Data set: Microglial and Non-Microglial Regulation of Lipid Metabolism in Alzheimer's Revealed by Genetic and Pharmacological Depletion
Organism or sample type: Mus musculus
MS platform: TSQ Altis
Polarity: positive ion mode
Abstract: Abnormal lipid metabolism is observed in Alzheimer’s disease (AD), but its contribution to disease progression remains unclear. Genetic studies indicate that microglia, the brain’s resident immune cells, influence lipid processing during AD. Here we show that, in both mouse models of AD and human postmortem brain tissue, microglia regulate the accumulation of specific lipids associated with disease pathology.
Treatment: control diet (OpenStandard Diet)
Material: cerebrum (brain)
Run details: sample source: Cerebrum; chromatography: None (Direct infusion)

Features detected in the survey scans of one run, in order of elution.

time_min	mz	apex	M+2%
0.58	851.3	2.5e5	-
0.58	987.3	2.5e5	-
0.58	862.0	2.4e5	-
0.60	746.3	4.7e5	-
0.60	748.1	3.5e5	-
0.60	653.6	2.9e5	-
0.60	920.6	2.7e5	-
0.60	863.5	2.3e5	-
0.62	793.6	8.6e5	-
0.62	791.7	8.3e5	-
0.62	832.6	7.5e5	-
0.62	838.5	5.5e5	-
0.62	913.8	4.3e5	-
0.62	879.7	2.7e5	-
0.62	877.5	2.3e5	-
0.62	623.6	2.3e5	-
0.62	962.5	2.3e5	-
0.62	964.6	2.2e5	-
0.63	734.6	2.8e6	-
0.63	799.6	8.8e5	-
0.63	743.6	3.0e5	-
0.63	845.7	2.9e5	-
0.63	707.8	2.8e5	-
0.63	880.6	2.6e5	-
0.63	629.7	2.5e5	-
0.63	916.7	2.4e5	-
0.63	535.5	2.3e5	-
0.65	849.6	4.6e5	-
0.65	847.5	3.3e5	-
0.65	888.5	2.4e5	-
0.67	826.2	2.6e5	-
0.67	905.0	2.5e5	-
0.67	958.5	2.3e5	-
0.68	522.5	7.3e5	-
0.68	889.4	3.3e5	-
0.68	882.6	3.0e5	-
0.68	877.8	2.8e5	-
0.68	885.4	2.7e5	-
0.68	845.1	2.6e5	-
0.68	932.6	2.4e5	-
